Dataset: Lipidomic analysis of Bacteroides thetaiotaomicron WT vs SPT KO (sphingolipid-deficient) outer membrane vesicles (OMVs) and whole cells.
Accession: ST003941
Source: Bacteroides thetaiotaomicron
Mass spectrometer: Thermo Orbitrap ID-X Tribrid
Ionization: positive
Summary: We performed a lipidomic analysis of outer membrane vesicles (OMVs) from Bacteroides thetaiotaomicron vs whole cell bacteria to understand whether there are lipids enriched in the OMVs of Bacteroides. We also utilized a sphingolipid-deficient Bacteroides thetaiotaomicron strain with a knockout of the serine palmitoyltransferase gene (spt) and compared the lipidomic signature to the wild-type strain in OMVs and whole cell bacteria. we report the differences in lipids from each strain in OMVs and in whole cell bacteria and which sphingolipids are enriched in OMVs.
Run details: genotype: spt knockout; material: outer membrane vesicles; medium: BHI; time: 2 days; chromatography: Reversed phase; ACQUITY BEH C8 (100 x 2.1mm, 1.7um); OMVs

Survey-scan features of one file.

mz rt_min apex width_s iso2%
367.246 3.96 1.4e5 2 -
341.094 3.96 9.6e4 2 -
475.361 3.96 8.9e4 2 -
580.479 3.96 6.8e4 2 -
297.204 3.96 6.7e4 2 -
453.348 3.96 6.1e4 2 -
624.504 3.96 5.7e4 2 -
756.583 3.96 5.3e4 2 -
413.287 3.96 3.1e5 2 -
305.220 3.96 1.5e5 3 -
468.867 3.96 1.5e5 14 -
482.882 3.96 1.5e5 14 -
406.896 3.96 9.8e4 13 -
386.864 3.96 9.5e4 13 -
326.305 3.96 8.6e4 4 -
474.884 3.96 8.3e4 13 -
712.557 3.96 7.6e4 2 -
716.479 3.96 6.7e4 2 -
496.898 3.96 6.4e4 13 -
668.531 3.96 6.3e4 2 -
478.839 3.96 5.5e4 6 -
314.305 3.97 2.5e5 5 -
407.183 3.97 1.7e5 2 -
259.165 3.97 1.5e5 2 -
284.295 3.97 1.5e5 2 -
293.209 3.97 1.1e5 4 -
419.316 3.97 8.3e4 3 -
643.312 3.97 7.5e4 2 -
324.287 3.97 7.3e4 2 -
335.125 3.97 6.7e4 2 -
269.211 3.97 6.5e4 2 -
279.232 3.97 6.2e4 4 -
510.855 3.97 5.5e4 2 -
760.505 3.97 5.4e4 2 -
542.426 3.97 5.3e4 6 -
434.297 3.97 5.1e4 2 -
1024.496 3.97 5.0e4 2 -
377.125 3.97 4.9e4 5 -
271.190 3.98 1.6e5 5 -
405.159 3.98 1.4e5 2 -
